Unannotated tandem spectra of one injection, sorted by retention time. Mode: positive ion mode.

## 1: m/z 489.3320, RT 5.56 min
m/z	Abund
99.982	0.695
116.066	0.722
135.117	0.778
175.105	0.695
195.033	0.833
197.080	0.722
356.229	0.778
391.244	0.972
419.165	0.750
487.240	1.000

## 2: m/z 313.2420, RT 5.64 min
m/z	Abund
105.032	0.295
115.057	0.111
149.060	1.000
206.016	0.128
223.117	0.117
230.883	0.097
249.177	0.144
263.085	0.094
264.272	0.107
313.238	0.376

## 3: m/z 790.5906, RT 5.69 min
m/z	Abund
95.095	0.247
117.120	0.195
159.009	0.201
175.133	0.565
176.120	0.208
184.071	0.299
450.209	0.201
484.105	0.195
774.570	0.195
790.586	1.000

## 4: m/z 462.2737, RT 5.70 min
m/z	Abund
117.068	0.242
246.138	0.210
283.266	0.217
285.129	0.248
299.268	0.325
301.972	0.242
401.167	0.274
402.202	0.223
419.221	1.000
420.223	0.248

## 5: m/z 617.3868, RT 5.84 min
m/z	Abund
227.928	0.078
245.938	0.157
269.940	0.095
277.085	0.119
413.978	0.090
455.993	0.077
475.992	0.093
540.008	0.304
558.016	0.095
617.388	1.000

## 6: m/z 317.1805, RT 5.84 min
m/z	Abund
99.083	0.108
109.099	0.090
131.002	0.136
149.014	0.201
149.060	1.000
150.062	0.100
154.941	0.093
184.048	0.393
232.929	0.090
297.114	0.100

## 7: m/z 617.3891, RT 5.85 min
m/z	Abund
245.938	0.638
247.932	0.465
265.946	0.257
287.947	0.376
331.957	0.654
475.991	0.257
477.992	0.274
540.006	1.000
558.025	0.344
617.384	0.936

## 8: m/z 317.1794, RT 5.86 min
m/z	Abund
105.028	0.103
148.039	0.061
149.060	1.000
150.064	0.203
156.034	0.079
184.058	0.087
186.930	0.083
189.110	0.067
280.173	0.075
298.313	0.067

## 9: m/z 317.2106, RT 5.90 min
m/z	Abund
140.152	0.083
149.060	1.000
228.101	0.078
236.007	0.081
263.233	0.086
294.856	0.089
297.043	0.069
297.145	0.092
298.316	0.128
308.135	0.094

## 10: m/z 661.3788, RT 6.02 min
m/z	Abund
177.109	0.050
262.961	0.050
279.089	0.052
337.073	0.093
337.112	0.067
363.085	0.050
373.029	0.052
417.041	0.052
522.530	0.065
661.385	1.000

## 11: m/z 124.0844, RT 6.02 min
m/z	Abund
85.041	0.033
90.946	0.023
99.952	0.035
124.087	1.000

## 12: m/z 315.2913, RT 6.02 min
m/z	Abund
75.046	0.053
92.065	0.056
105.033	0.209
149.060	1.000
150.062	0.123
254.284	0.050
272.002	0.052
284.266	0.049
313.280	0.121
315.288	0.055

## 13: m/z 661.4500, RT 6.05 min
m/z	Abund
128.999	0.091
167.068	0.088
310.223	0.091
337.105	0.169
351.993	0.088
371.097	0.094
456.787	0.121
522.539	0.231
523.471	0.107
661.452	1.000

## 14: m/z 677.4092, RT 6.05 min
m/z	Abund
222.801	0.094
337.103	0.271
365.154	0.094
386.018	0.098
401.106	0.098
536.538	0.134
537.150	0.104
537.489	0.210
664.870	0.098
677.414	1.000

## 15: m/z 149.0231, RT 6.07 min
m/z	Abund
105.019	0.120
105.045	0.163
106.037	0.105
107.067	0.234
121.081	0.077
132.105	0.153
149.026	1.000

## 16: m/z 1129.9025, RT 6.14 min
m/z	Abund
163.146	0.073
169.122	0.072
177.162	0.062
195.136	0.141
203.180	0.063
341.282	0.161
359.296	1.000
360.297	0.214
753.605	0.327
754.597	0.129

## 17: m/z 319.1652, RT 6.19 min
m/z	Abund
111.036	0.938
116.002	0.875
144.986	0.750
151.068	0.813
171.089	0.813
205.161	0.750
250.094	1.000
251.972	0.813
286.160	0.938
294.150	0.844

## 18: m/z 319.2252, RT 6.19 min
m/z	Abund
80.951	0.036
97.088	0.032
124.967	0.035
179.220	0.057
183.085	0.057
221.085	0.035
274.997	0.047
299.142	0.032
305.258	0.038
319.223	1.000

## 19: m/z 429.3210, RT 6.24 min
m/z	Abund
101.007	0.082
204.998	0.085
337.268	0.088
345.325	0.074
372.236	0.074
404.033	0.094
411.358	0.085
421.288	0.076
427.350	0.122
429.325	1.000

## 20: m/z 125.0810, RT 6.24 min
m/z	Abund
83.059	1.000
84.960	0.531
97.075	0.408

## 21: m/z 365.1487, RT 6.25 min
m/z	Abund
87.046	0.653
112.085	0.587
147.094	0.653
164.098	0.587
209.080	0.609
323.158	0.653
345.338	1.000
354.387	0.674
363.274	0.674
363.332	0.653

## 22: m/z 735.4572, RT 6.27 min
m/z	Abund
133.077	0.470
184.074	0.614
241.988	0.446
431.152	0.385
684.123	0.410
689.450	1.000
690.453	0.422
732.556	0.723
733.421	0.410
733.559	0.410

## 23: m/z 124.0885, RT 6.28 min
m/z	Abund
107.059	0.027
118.037	0.028
124.087	1.000

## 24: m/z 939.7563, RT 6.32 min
m/z	Abund
321.211	0.084
339.222	0.432
340.225	0.078
345.239	0.383
357.232	0.500
358.237	0.094
375.244	0.240
639.489	1.000
640.493	0.427
641.495	0.083

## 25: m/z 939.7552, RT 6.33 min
m/z	Abund
321.212	0.088
339.222	0.359
340.227	0.079
345.238	0.321
357.233	0.399
358.236	0.083
375.243	0.221
639.489	1.000
640.493	0.380
641.494	0.093

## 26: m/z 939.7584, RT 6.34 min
m/z	Abund
321.212	0.082
339.222	0.404
340.225	0.066
345.238	0.192
357.233	0.437
358.237	0.070
375.242	0.246
639.488	1.000
640.491	0.331
641.492	0.086

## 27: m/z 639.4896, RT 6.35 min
m/z	Abund
321.213	0.205
337.104	0.204
339.119	0.047
339.221	1.000
340.228	0.176
357.233	0.730
358.231	0.203
375.243	0.357
376.240	0.122
639.490	0.940

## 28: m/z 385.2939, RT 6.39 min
m/z	Abund
82.945	0.069
157.032	0.079
208.138	0.077
301.163	0.074
324.060	0.069
357.230	0.138
376.780	0.077
378.223	0.067
383.239	0.077
385.289	1.000

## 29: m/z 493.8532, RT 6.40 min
m/z	Abund
101.096	0.467
117.091	0.493
125.107	0.440
156.049	0.440
184.073	1.000
215.071	0.440
219.078	0.520
353.310	0.854
390.912	0.467
491.356	0.480

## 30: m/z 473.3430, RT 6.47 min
m/z	Abund
85.029	0.082
105.070	0.092
139.077	0.092
232.001	0.072
251.128	0.097
313.276	0.111
415.872	0.085
425.775	0.099
433.245	0.080
473.344	1.000

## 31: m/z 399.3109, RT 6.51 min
m/z	Abund
85.029	0.057
95.060	0.057
263.225	0.064
287.124	0.070
322.238	0.059
339.248	0.064
359.982	0.075
363.065	0.080
397.297	0.139
399.307	1.000

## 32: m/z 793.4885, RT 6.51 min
m/z	Abund
87.042	0.127
373.227	0.098
494.256	0.095
689.446	0.130
705.161	0.098
747.485	0.222
757.457	0.101
790.544	0.101
790.584	0.107
793.495	1.000

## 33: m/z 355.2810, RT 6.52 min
m/z	Abund
129.076	0.038
157.120	0.035
190.037	0.036
288.922	0.052
296.129	0.050
296.303	0.042
313.293	0.036
331.303	0.102
353.266	0.102
355.284	1.000

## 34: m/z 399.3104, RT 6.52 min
m/z	Abund
85.029	0.040
121.065	0.041
147.120	0.046
239.234	0.044
312.948	0.039
341.164	0.053
341.268	0.052
373.225	0.048
397.288	0.048
399.310	1.000

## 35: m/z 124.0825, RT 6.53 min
m/z	Abund
83.062	1.000
84.051	0.610

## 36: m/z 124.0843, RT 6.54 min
m/z	Abund
113.969	0.017
124.087	1.000

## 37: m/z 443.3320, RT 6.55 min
m/z	Abund
90.976	0.033
127.056	0.031
133.107	0.040
147.129	0.051
226.944	0.034
313.056	0.032
395.337	0.032
423.252	0.032
426.228	0.032
443.337	1.000

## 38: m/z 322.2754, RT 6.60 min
m/z	Abund
116.006	0.839
123.088	1.000
126.025	0.581
151.108	0.806
156.971	0.581
205.071	0.645
279.203	0.839
282.243	0.742
285.925	0.742
303.164	0.968

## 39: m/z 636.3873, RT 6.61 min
m/z	Abund
158.107	0.030
322.275	0.144
322.385	0.031
336.679	0.039
337.105	1.000
338.107	0.194
339.110	0.066
366.887	0.042
583.482	0.037
634.322	0.041

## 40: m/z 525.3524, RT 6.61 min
m/z	Abund
107.073	0.080
117.093	0.082
133.089	0.088
193.809	0.076
339.302	0.070
341.302	0.301
505.683	0.076
510.405	0.080
514.367	0.086
525.354	1.000

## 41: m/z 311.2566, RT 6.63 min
m/z	Abund
85.062	0.063
93.071	0.059
95.085	0.061
112.086	0.056
191.021	0.063
210.087	0.084
249.153	0.054
269.160	0.063
278.254	0.094
311.255	1.000

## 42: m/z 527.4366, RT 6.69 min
m/z	Abund
88.039	0.316
133.090	0.717
177.111	0.455
327.205	1.000
341.302	0.680
342.307	0.180
422.266	0.221
509.405	0.369
525.362	0.521
527.439	0.217

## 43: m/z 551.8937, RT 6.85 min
m/z	Abund
175.134	1.000
177.145	0.627
233.178	0.941
249.119	0.608
250.215	0.706
288.948	0.745
295.129	0.647
429.302	0.627
464.033	0.608
487.332	0.843

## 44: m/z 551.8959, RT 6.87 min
m/z	Abund
80.949	0.463
117.093	0.776
121.105	0.567
215.149	0.582
233.169	1.000
324.218	0.507
329.752	0.642
342.325	0.537
486.295	0.478
534.322	0.478

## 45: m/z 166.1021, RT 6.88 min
m/z	Abund
83.060	0.081
84.954	0.072
102.972	0.050
124.052	0.056
124.088	1.000
125.075	0.137
125.092	0.134
142.041	0.103
143.994	0.065
166.100	0.857

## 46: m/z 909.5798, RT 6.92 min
m/z	Abund
87.045	0.072
321.285	0.074
329.974	0.081
353.281	0.069
360.344	0.062
554.333	0.067
805.538	0.067
863.560	0.093
864.569	0.079
909.577	1.000

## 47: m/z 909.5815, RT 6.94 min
m/z	Abund
226.950	0.043
298.976	0.043
639.190	0.044
660.144	0.041
805.527	0.041
863.560	0.123
864.133	0.043
865.589	0.051
905.621	0.110
909.582	1.000

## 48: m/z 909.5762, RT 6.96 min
m/z	Abund
133.079	0.059
239.149	0.069
789.256	0.059
805.522	0.064
864.567	0.057
865.569	0.053
905.635	0.093
906.637	0.084
907.650	0.055
909.585	1.000

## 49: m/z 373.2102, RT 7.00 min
m/z	Abund
107.085	1.000
137.085	0.714
149.062	0.678
185.087	0.929
201.137	0.821
222.132	0.857
223.106	0.929
285.061	0.678
312.724	0.821
371.370	0.607

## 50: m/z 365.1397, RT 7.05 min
m/z	Abund
137.073	0.056
147.051	0.070
193.203	0.089
201.115	0.070
277.143	0.054
295.141	0.068
317.144	0.091
317.204	0.164
363.292	0.138
365.138	1.000

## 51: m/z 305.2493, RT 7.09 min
m/z	Abund
83.085	0.141
137.134	0.138
160.124	0.134
161.097	0.151
163.150	0.168
221.156	0.154
235.172	0.151
259.210	0.221
287.235	0.299
305.252	1.000

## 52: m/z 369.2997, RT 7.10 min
m/z	Abund
123.119	0.076
184.069	0.063
189.167	0.058
294.800	0.061
306.138	0.056
306.686	0.058
309.300	0.059
367.187	0.054
367.283	0.074
369.300	1.000

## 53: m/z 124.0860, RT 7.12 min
m/z	Abund
84.056	0.014
124.088	1.000

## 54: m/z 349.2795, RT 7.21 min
m/z	Abund
109.101	0.122
123.082	0.085
123.124	0.077
179.153	0.077
195.102	0.075
261.175	0.070
293.208	0.134
294.217	0.090
305.166	0.075
349.275	1.000

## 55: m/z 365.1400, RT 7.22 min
m/z	Abund
135.080	0.065
151.098	0.134
255.219	0.081
297.158	0.100
305.255	0.065
307.127	0.105
334.254	0.072
337.201	0.084
338.214	0.069
365.137	1.000

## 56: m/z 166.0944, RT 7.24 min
m/z	Abund
84.045	0.083
124.088	1.000
125.091	0.376
126.073	0.076
138.121	0.108
147.090	0.067
148.089	0.140
150.082	0.076

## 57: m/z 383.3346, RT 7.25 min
m/z	Abund
87.046	0.552
95.088	0.603
177.103	0.535
209.107	0.483
219.209	0.620
286.136	0.569
325.100	0.500
339.069	0.603
380.241	0.535
381.190	1.000

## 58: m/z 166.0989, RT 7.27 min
m/z	Abund
80.950	0.040
83.062	0.040
84.047	0.044
85.043	0.040
124.088	1.000
125.091	0.090
148.077	0.106
148.099	0.074
150.066	0.052
166.098	0.764

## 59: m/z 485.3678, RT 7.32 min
m/z	Abund
154.082	0.079
210.048	0.082
337.113	0.103
338.115	0.090
341.305	0.093
385.277	0.122
402.193	0.085
466.275	0.119
483.382	0.206
485.364	1.000

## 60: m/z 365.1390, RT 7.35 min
m/z	Abund
90.976	0.053
124.084	0.051
154.075	0.057
205.045	0.057
207.046	0.051
306.290	0.060
333.292	0.115
347.323	0.106
363.221	0.053
365.141	1.000

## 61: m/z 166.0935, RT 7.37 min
m/z	Abund
84.048	0.068
85.042	0.060
97.078	0.068
108.044	0.092
124.088	1.000
125.084	0.209
128.067	0.065
148.090	0.071
149.077	0.063
150.065	0.084

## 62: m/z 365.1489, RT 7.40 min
m/z	Abund
90.972	0.587
123.043	0.587
161.108	0.413
174.907	0.413
176.989	0.870
191.076	0.392
249.112	0.979
263.180	0.392
280.216	0.478
343.768	1.000

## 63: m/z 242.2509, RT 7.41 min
m/z	Abund
84.082	0.070
181.075	0.082
183.041	0.076
200.136	0.103
201.078	0.106
242.250	1.000

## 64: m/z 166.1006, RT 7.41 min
m/z	Abund
81.035	0.045
108.044	0.048
122.079	0.058
124.087	0.704
125.089	0.084
127.053	0.066
138.899	0.060
148.087	0.046
151.005	0.046
166.099	1.000

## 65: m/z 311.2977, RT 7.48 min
m/z	Abund
121.103	0.169
125.134	0.147
149.130	0.117
247.246	0.305
248.250	0.163
265.255	0.456
266.256	0.181
270.281	1.000
271.289	0.283
311.302	0.462

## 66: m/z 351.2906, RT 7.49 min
m/z	Abund
82.031	0.042
105.036	0.052
107.085	0.054
111.039	0.044
151.099	0.094
238.120	0.044
247.252	0.067
255.085	0.059
308.295	0.049
351.293	1.000

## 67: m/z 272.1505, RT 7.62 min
m/z	Abund
124.082	0.060
155.844	0.058
168.043	0.050
212.045	0.068
214.105	0.060
230.144	0.052
231.125	0.101
232.068	0.056
253.271	0.050
270.282	1.000

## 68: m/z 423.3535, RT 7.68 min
m/z	Abund
212.053	0.071
221.069	0.071
226.948	0.106
230.205	0.113
377.330	0.080
385.228	0.075
389.091	0.075
405.028	0.075
421.260	0.084
423.348	1.000

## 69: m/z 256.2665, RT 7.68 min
m/z	Abund
84.079	0.036
93.069	0.051
123.080	0.032
135.113	0.039
153.916	0.031
188.906	0.041
215.034	0.041
222.093	0.036
247.886	0.036
256.267	1.000

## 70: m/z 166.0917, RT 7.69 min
m/z	Abund
81.044	0.058
84.046	0.050
85.045	0.041
85.073	0.035
107.050	0.043
122.074	0.068
123.090	0.047
124.089	1.000
125.067	0.107
147.052	0.052

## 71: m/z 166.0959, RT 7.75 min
m/z	Abund
81.045	0.022
83.062	0.036
84.046	0.034
108.000	0.020
124.088	0.692
125.092	0.056
126.076	0.024
148.085	0.041
149.075	0.064
166.100	1.000

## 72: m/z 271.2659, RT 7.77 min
m/z	Abund
82.075	0.509
84.035	0.455
148.087	0.600
191.017	0.400
197.057	0.382
213.113	0.418
219.992	0.491
230.142	1.000
250.911	0.455
269.155	0.345

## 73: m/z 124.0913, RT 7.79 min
m/z	Abund
83.063	0.018
119.942	0.007
120.973	0.014
124.088	1.000

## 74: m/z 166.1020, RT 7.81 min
m/z	Abund
82.027	0.025
83.063	0.025
106.067	0.040
124.089	0.718
125.090	0.126
137.079	0.039
148.030	0.030
148.087	0.058
149.075	0.040
166.101	1.000

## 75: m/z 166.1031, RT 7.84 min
m/z	Abund
84.043	0.065
124.017	0.067
124.089	0.969
125.072	0.067
125.087	0.098
126.087	0.069
148.089	0.152
150.048	0.058
150.083	0.058
166.100	1.000

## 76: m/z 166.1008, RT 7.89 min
m/z	Abund
81.044	0.052
83.061	0.028
121.032	0.024
121.958	0.030
123.073	0.037
124.089	0.622
125.079	0.082
126.061	0.052
148.090	0.084
166.099	1.000

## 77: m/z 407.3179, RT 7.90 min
m/z	Abund
97.103	0.065
125.003	0.073
148.051	0.080
184.078	0.104
337.130	0.077
368.239	0.070
405.185	0.070
405.227	0.077
405.349	0.094
407.318	1.000

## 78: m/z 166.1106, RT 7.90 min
m/z	Abund
84.048	0.026
85.043	0.079
107.061	0.038
124.089	1.000
125.075	0.030
126.082	0.030
126.108	0.033
148.089	0.147

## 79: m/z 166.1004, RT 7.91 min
m/z	Abund
84.047	0.029
107.061	0.026
124.066	0.068
124.088	1.000
125.070	0.042
125.095	0.072
139.079	0.032
148.086	0.040
151.020	0.048
166.100	0.974

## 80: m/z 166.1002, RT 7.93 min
m/z	Abund
84.045	0.041
84.951	0.033
84.965	0.032
107.061	0.025
124.063	0.037
124.089	0.833
125.082	0.070
126.101	0.037
148.092	0.032
166.100	1.000

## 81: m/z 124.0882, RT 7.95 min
m/z	Abund
83.061	0.020
107.061	0.014
124.089	1.000

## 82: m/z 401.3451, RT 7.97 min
m/z	Abund
121.108	0.083
132.094	0.080
177.159	0.077
180.057	0.102
195.974	0.127
245.127	0.077
262.927	0.091
311.235	0.080
399.316	0.752
401.348	1.000

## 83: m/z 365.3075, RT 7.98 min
m/z	Abund
83.031	0.164
90.975	0.187
95.086	0.140
99.087	0.175
123.082	0.175
182.129	0.140
214.263	0.152
219.052	0.164
355.220	0.228
365.304	1.000

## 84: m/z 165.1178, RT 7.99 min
m/z	Abund
84.047	0.112
124.088	1.000
125.083	0.286
136.090	0.102
143.993	0.097
147.059	0.122
148.090	0.107

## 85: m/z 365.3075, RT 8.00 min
m/z	Abund
134.091	0.125
223.996	0.117
226.952	0.196
235.145	0.108
242.136	0.096
347.271	0.125
363.106	0.125
363.208	0.121
363.300	0.142
365.304	1.000

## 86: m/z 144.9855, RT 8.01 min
m/z	Abund
85.036	0.083
104.043	0.076
121.968	1.000
123.969	0.092
126.057	0.050
127.037	0.029
131.966	0.112
144.985	0.488

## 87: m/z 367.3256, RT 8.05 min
m/z	Abund
90.978	0.089
181.085	0.057
211.046	0.063
225.136	0.070
249.107	0.086
309.320	0.060
321.921	0.057
365.142	1.000
365.196	0.107
367.324	0.820

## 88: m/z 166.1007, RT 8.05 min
m/z	Abund
83.062	0.068
84.046	0.028
107.058	0.034
123.093	0.028
124.057	0.049
124.088	0.923
125.084	0.042
148.069	0.038
148.090	0.041
166.099	1.000

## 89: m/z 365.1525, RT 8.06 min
m/z	Abund
93.058	0.402
226.960	1.000
252.868	0.451
252.889	0.475
279.139	0.378
316.130	0.500
320.105	0.475
329.175	0.390
363.294	0.488
363.347	0.378

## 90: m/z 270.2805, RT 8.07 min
m/z	Abund
87.976	0.031
126.031	0.028
135.004	0.043
142.953	0.031
166.097	0.040
168.069	0.031
230.152	0.055
241.203	0.034
256.102	0.038
270.283	1.000

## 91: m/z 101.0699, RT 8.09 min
m/z	Abund
83.086	0.246
98.011	0.051
101.073	1.000

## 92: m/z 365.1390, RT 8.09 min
m/z	Abund
83.087	0.081
90.979	0.145
121.102	0.078
123.077	0.075
226.952	0.105
237.001	0.094
249.106	0.075
305.137	0.094
363.257	0.105
365.141	1.000

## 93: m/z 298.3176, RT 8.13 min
m/z	Abund
123.118	0.053
132.087	0.044
176.986	0.041
179.118	0.053
184.895	0.217
239.221	0.039
252.880	0.107
281.086	0.037
282.183	0.042
298.316	1.000

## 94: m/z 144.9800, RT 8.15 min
m/z	Abund
85.041	0.140
85.077	0.037
97.013	0.037
103.050	0.052
104.047	0.103
121.968	1.000
123.962	0.048
131.964	0.118
132.083	0.052
144.983	0.160

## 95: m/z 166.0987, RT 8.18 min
m/z	Abund
84.046	0.070
107.063	0.032
120.080	0.034
124.089	1.000
125.074	0.080
125.092	0.177
126.071	0.047
132.019	0.051
150.070	0.047
166.101	0.890

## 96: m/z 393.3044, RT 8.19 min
m/z	Abund
105.988	0.066
109.103	0.081
149.022	0.175
149.990	0.089
167.034	0.160
184.889	0.069
295.234	0.066
337.108	0.071
391.216	0.094
393.303	1.000

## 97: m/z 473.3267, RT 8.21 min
m/z	Abund
249.073	0.503
305.134	0.884
306.136	0.134
330.180	0.094
361.193	0.459
362.208	0.244
417.267	0.328
418.272	0.275
471.326	0.269
473.322	1.000

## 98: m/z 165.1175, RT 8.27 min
m/z	Abund
83.071	0.043
84.047	0.042
98.070	0.037
123.110	0.054
124.090	1.000
125.078	0.089
141.069	0.073
148.089	0.032
149.082	0.042
165.115	0.386

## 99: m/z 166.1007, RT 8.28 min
m/z	Abund
81.044	0.023
107.061	0.035
109.052	0.032
124.089	0.714
125.074	0.093
148.099	0.033
149.089	0.036
150.074	0.022
151.012	0.017
166.101	1.000

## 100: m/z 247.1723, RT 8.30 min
m/z	Abund
80.950	0.042
116.973	0.050
124.038	0.069
124.090	1.000
125.087	0.107
148.088	0.067
149.092	0.048
203.132	0.050
205.947	0.050
247.168	0.268

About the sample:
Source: Homo sapiens
Acquired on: impact
Clinical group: healthy
Time: day 24
Material: feces
Method: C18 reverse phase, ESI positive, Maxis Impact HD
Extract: ethanol-water (9:1)
Title: Malawi Legume Study
Repository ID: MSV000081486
